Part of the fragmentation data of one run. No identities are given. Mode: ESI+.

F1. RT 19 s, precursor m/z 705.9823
{"mzs": [602.025,622.030,644.010,645.019,705.985], "intensities": [14,10,100,13,17]}

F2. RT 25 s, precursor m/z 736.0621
{"mzs": [115.035,131.001,223.047,377.017,602.018,622.029,623.047,644.011,645.017], "intensities": [13,25,5,10,6,58,5,100,18]}

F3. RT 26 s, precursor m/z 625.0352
{"mzs": [477.991,540.006,558.017,622.029,623.032], "intensities": [4,12,4,100,18]}

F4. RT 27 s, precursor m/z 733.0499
{"mzs": [115.039,131.002,149.016,377.018,602.019,622.030,623.024,644.010,645.019], "intensities": [11,18,7,13,5,31,5,100,9]}

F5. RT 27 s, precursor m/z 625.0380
{"mzs": [477.989,540.006,558.016,622.029,623.031], "intensities": [4,11,4,100,18]}

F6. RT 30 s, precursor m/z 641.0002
{"mzs": [602.024,622.035], "intensities": [100,47]}

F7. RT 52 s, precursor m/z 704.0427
{"mzs": [602.020,622.024,644.011,645.013,646.023,685.984], "intensities": [10,8,100,16,6,4]}

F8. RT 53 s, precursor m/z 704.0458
{"mzs": [602.039,603.032,644.011,645.014], "intensities": [9,5,100,23]}

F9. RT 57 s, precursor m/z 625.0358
{"mzs": [477.989,540.006,558.018,622.029,623.032], "intensities": [5,11,4,100,18]}

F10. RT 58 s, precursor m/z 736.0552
{"mzs": [115.036,131.002,149.013,377.017,622.032,623.028,641.001,643.922,644.014,645.010], "intensities": [13,22,12,6,37,6,5,7,100,30]}

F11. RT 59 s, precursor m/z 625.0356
{"mzs": [477.989,540.006,558.016,622.029,623.032], "intensities": [4,11,4,100,17]}

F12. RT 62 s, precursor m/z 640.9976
{"mzs": [602.023,622.031], "intensities": [100,54]}

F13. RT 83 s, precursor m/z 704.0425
{"mzs": [602.024,603.020,644.010,645.006], "intensities": [15,4,100,14]}

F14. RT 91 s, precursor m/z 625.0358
{"mzs": [477.991,540.006,558.017,622.029,623.032], "intensities": [4,11,3,100,18]}

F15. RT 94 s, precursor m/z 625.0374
{"mzs": [477.990,540.006,558.016,622.029,623.032], "intensities": [4,12,4,100,17]}

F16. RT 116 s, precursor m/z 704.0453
{"mzs": [602.023,644.009,645.016], "intensities": [4,100,16]}

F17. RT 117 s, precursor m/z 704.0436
{"mzs": [602.025,622.030,644.011,645.013,646.009], "intensities": [9,9,100,21,5]}

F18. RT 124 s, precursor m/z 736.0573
{"mzs": [115.036,131.003,149.015,377.016,602.033,622.032,623.037,644.009,645.019,646.013], "intensities": [7,19,6,15,6,42,5,100,12,9]}

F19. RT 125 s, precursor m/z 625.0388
{"mzs": [477.989,540.006,558.016,622.029,623.031], "intensities": [4,12,4,100,17]}

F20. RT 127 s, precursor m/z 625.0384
{"mzs": [477.991,540.006,558.017,622.029,623.032], "intensities": [4,12,4,100,17]}

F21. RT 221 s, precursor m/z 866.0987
{"mzs": [144.069,245.080,246.083,274.093,622.018,644.020], "intensities": [6,100,15,6,5,18]}

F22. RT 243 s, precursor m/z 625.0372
{"mzs": [477.989,540.005,558.016,622.029,623.032], "intensities": [4,12,4,100,18]}

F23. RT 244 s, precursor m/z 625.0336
{"mzs": [477.989,540.006,558.016,622.028,623.031], "intensities": [4,11,3,100,17]}

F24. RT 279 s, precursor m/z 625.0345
{"mzs": [477.990,540.006,558.016,622.029,623.032], "intensities": [4,11,4,100,17]}

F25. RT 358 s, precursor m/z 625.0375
{"mzs": [477.989,540.007,558.017,622.029,623.032], "intensities": [4,12,4,100,17]}

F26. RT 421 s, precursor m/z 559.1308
{"mzs": [184.889,287.003,299.054,357.067,559.130], "intensities": [3,2,2,3,100]}

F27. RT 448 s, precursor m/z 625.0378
{"mzs": [477.989,540.006,558.018,622.029,623.032], "intensities": [4,10,4,100,17]}

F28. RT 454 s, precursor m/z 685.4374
{"mzs": [685.373,685.434,685.611], "intensities": [7,100,6]}

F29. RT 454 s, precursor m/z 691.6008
{"mzs": [89.058,321.241,322.242,323.255,691.597], "intensities": [6,65,15,18,100]}

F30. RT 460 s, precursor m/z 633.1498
{"mzs": [73.048,149.046,223.063,224.065,225.049,268.979,281.050,283.047,285.004,286.009,287.010,299.061,301.058,355.071,356.074,357.069,358.067,359.028,371.107,373.097,431.087,633.149], "intensities": [1,1,4,2,2,1,2,1,1,1,1,2,2,4,4,7,1,1,1,2,1,100]}

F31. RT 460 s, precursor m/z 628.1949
{"mzs": [149.044,207.031,223.064,224.064,225.044,226.044,266.999,281.050,282.051,285.009,297.084,299.062,300.062,341.021,355.070,356.071,357.069,359.027,371.101,372.100,429.087,625.038], "intensities": [5,6,49,14,26,5,24,24,7,25,7,26,10,13,100,34,24,21,18,9,10,13]}

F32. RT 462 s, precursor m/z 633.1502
{"mzs": [184.889,223.064,225.057,226.046,266.997,269.002,283.056,285.008,287.008,299.063,300.068,301.059,311.294,343.011,348.253,355.070,356.079,357.066,358.069,361.022,633.151], "intensities": [1,3,4,1,1,2,1,2,3,4,2,2,1,1,2,4,2,6,2,3,100]}

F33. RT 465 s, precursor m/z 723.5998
{"mzs": [464.281,465.292,495.273,607.386,663.447,664.458,685.435,686.438,687.438,723.602], "intensities": [8,3,4,3,4,3,100,33,7,41]}

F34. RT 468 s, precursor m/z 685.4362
{"mzs": [683.625,685.437], "intensities": [1,100]}

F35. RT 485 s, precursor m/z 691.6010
{"mzs": [137.135,162.909,200.952,264.845,284.817,321.241,322.243,323.257,324.259,691.604], "intensities": [3,3,3,5,3,48,12,12,4,100]}

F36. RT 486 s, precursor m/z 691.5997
{"mzs": [123.118,162.906,164.921,264.849,321.240,322.245,323.256,324.259,559.525,688.436,689.606,691.601], "intensities": [2,3,3,4,65,15,13,4,3,3,3,100]}

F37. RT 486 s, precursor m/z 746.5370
{"mzs": [126.023,147.119,148.003,161.134,164.917,175.149,201.171,208.063,215.180,217.152,227.181,288.128,321.238,339.267,340.267,427.323,464.283,465.290,466.288,686.430,691.599,693.620], "intensities": [20,9,10,12,6,9,6,13,7,6,6,15,6,26,6,6,100,19,15,6,7,8]}

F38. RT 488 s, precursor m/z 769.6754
{"mzs": [148.004,164.985,179.002,179.999,180.983,194.997,197.012,198.014,210.992,213.011,214.987,229.003,231.001,249.078,263.098,267.096,281.101,435.282,486.261,488.279,766.510,769.674], "intensities": [19,14,32,9,18,32,18,5,25,19,10,15,5,8,7,6,6,7,15,13,5,100]}

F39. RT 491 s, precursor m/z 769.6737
{"mzs": [148.002,164.985,179.001,180.980,194.995,196.000,197.012,210.993,213.008,214.987,222.879,229.002,231.000,263.097,281.110,395.414,435.282,486.273,487.268,488.272,766.512,769.672], "intensities": [14,11,33,15,28,6,23,9,20,11,4,21,5,5,9,4,6,7,4,7,4,100]}

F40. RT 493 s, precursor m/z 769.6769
{"mzs": [148.003,164.984,179.003,180.001,180.982,194.996,197.009,198.994,210.989,213.008,228.999,230.001,263.094,267.093,281.110,435.279,437.273,449.295,464.279,486.268,488.282,769.673], "intensities": [8,4,20,5,10,19,10,4,9,19,11,4,4,4,7,5,5,4,4,10,8,100]}

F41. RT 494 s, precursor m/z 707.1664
{"mzs": [164.920,223.064,283.051,285.011,297.084,300.062,304.839,341.016,344.013,355.069,356.073,357.066,359.033,361.029,371.107,373.097,429.091,431.088,705.480,705.535,705.595,707.169], "intensities": [2,3,2,2,2,2,2,1,2,5,3,6,2,2,1,1,1,2,2,1,2,100]}

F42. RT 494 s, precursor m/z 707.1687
{"mzs": [223.064,224.064,225.042,225.063,281.049,286.009,287.008,300.067,301.061,342.022,343.011,355.069,356.071,357.067,359.027,360.034,361.026,371.102,373.099,430.087,431.087,707.169], "intensities": [4,2,2,2,2,2,2,1,2,1,1,5,3,5,2,1,2,2,2,1,2,100]}

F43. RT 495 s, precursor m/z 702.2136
{"mzs": [149.046,223.064,224.065,225.045,266.999,268.001,281.051,285.012,286.010,299.062,300.063,341.019,342.018,355.070,356.072,357.070,359.030,360.028,371.102,372.103,429.090,430.090], "intensities": [14,50,10,23,16,9,18,24,10,36,13,28,12,100,35,23,30,11,28,11,30,13]}

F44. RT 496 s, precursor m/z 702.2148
{"mzs": [73.047,149.042,223.064,224.062,225.040,266.999,281.052,285.010,297.087,299.062,300.062,341.019,355.071,356.074,357.071,359.030,360.031,361.028,371.106,372.102,429.085,431.088], "intensities": [8,8,64,13,13,14,34,34,9,33,8,24,100,39,17,29,8,10,20,9,20,12]}

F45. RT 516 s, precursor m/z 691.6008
{"mzs": [162.909,321.241,322.244,323.259,324.260,689.518,691.600], "intensities": [5,43,12,17,14,8,100]}

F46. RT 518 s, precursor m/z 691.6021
{"mzs": [109.100,123.117,191.178,321.239,322.246,323.255,522.522,689.563,691.602], "intensities": [6,6,5,30,10,12,5,6,100]}

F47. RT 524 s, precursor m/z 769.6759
{"mzs": [148.004,164.986,179.001,180.001,180.982,194.996,196.974,197.012,210.993,213.009,214.988,215.984,229.002,230.002,247.013,249.080,281.106,417.271,435.279,449.296,486.264,769.675], "intensities": [6,9,28,7,15,25,8,17,12,13,9,4,14,6,4,6,6,5,7,4,7,100]}

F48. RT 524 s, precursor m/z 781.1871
{"mzs": [223.064,225.044,266.998,281.053,283.048,285.008,299.060,300.063,301.061,341.018,355.070,356.072,357.071,358.070,360.025,361.030,371.094,372.105,374.094,429.087,431.083,781.189], "intensities": [4,2,2,3,2,2,6,3,3,2,10,7,9,3,4,3,2,2,2,2,2,100]}

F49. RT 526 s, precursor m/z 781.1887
{"mzs": [149.045,223.065,224.064,225.041,225.060,281.050,283.049,285.008,299.063,300.063,301.064,343.017,355.071,356.071,357.069,358.072,359.031,361.028,371.100,372.101,373.096,781.188], "intensities": [2,5,3,2,2,3,2,3,6,4,3,4,12,7,12,3,4,3,3,3,3,100]}

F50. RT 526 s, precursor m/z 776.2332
{"mzs": [223.064,224.066,225.044,267.000,281.053,285.011,297.082,299.063,301.058,341.020,355.071,356.072,357.068,359.028,360.027,371.104,372.102,373.098,429.088,430.089,431.088,445.122], "intensities": [30,9,9,16,24,16,13,34,8,20,100,31,20,32,7,35,14,8,25,8,8,9]}

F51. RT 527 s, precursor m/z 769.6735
{"mzs": [148.005,164.985,179.003,179.999,180.982,194.996,196.975,197.012,198.014,198.992,210.990,213.007,214.008,214.991,229.001,249.078,263.094,281.107,283.083,435.280,486.265,769.674], "intensities": [6,10,38,6,15,24,4,26,7,7,8,17,4,5,17,6,4,8,4,8,5,100]}

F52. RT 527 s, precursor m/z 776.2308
{"mzs": [149.045,223.065,224.064,267.003,281.053,285.014,299.061,300.068,301.062,341.018,342.022,355.071,356.071,357.068,359.030,371.098,373.098,429.092,430.087,431.084,445.120,774.522], "intensities": [10,29,9,12,16,17,25,7,7,19,8,100,35,16,35,22,12,28,13,8,7,10]}

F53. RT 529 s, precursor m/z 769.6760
{"mzs": [148.005,164.986,179.002,180.000,180.982,194.997,195.996,196.980,197.011,198.012,198.991,210.991,213.007,214.010,214.985,229.003,231.001,263.096,281.110,435.279,486.261,769.674], "intensities": [8,17,35,7,8,25,8,10,17,5,10,13,19,4,15,14,5,7,4,7,5,100]}

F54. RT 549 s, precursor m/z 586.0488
{"mzs": [135.117,186.960,239.087,267.944,334.245,393.971,413.970,433.990,455.989,475.988,558.015,559.033,586.048], "intensities": [5,6,6,5,6,8,7,5,6,17,100,6,39]}

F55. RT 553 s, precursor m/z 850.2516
{"mzs": [149.045,223.063,224.065,225.043,266.999,281.052,285.010,299.061,300.064,341.020,355.070,356.070,357.068,359.028,360.030,371.101,372.101,373.097,429.091,430.088,431.089,445.121], "intensities": [7,21,7,9,12,23,15,25,7,16,100,35,21,25,9,39,12,8,26,9,7,13]}

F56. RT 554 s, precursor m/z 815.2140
{"mzs": [147.066,149.044,167.056,221.084,222.087,225.043,239.095,267.000,281.052,282.050,285.008,299.061,300.063,326.965,341.017,355.071,356.073,357.069,359.028,360.029,415.039,416.036], "intensities": [16,16,11,27,8,15,28,11,36,8,15,44,9,7,10,100,35,17,21,9,14,10]}

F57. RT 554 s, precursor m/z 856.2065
{"mzs": [223.065,225.066,281.053,285.011,299.064,301.062,341.017,343.015,355.070,356.070,357.068,358.067,359.029,360.030,361.026,362.026,371.100,372.101,373.098,430.087,431.089,856.207], "intensities": [7,4,5,10,7,7,4,9,30,19,32,6,7,9,11,6,10,8,9,8,10,100]}

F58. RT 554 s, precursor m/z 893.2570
{"mzs": [149.046,167.055,221.086,223.062,225.046,239.096,281.052,285.010,297.082,299.064,341.020,355.069,356.072,357.070,359.028,360.029,371.102,372.102,415.036,429.091,430.085,445.122], "intensities": [10,8,10,17,8,10,12,9,8,24,17,100,33,26,21,12,34,9,11,20,9,9]}

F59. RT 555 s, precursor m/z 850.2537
{"mzs": [73.048,223.065,225.047,266.999,281.054,285.012,297.090,299.064,300.061,341.018,355.072,356.074,357.068,359.030,360.024,371.102,372.103,373.098,429.090,430.086,445.119,447.123], "intensities": [7,15,6,6,18,15,5,21,8,19,100,35,18,27,6,30,13,6,19,9,9,5]}

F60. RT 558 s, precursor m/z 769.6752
{"mzs": [164.986,166.984,179.002,180.001,180.982,181.983,194.995,196.980,197.011,198.013,210.992,213.004,214.987,229.001,249.079,265.076,267.088,281.104,417.267,435.280,449.283,769.677], "intensities": [11,4,31,12,6,4,14,6,20,7,8,13,9,17,4,5,4,6,6,8,5,100]}

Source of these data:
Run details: blank injection
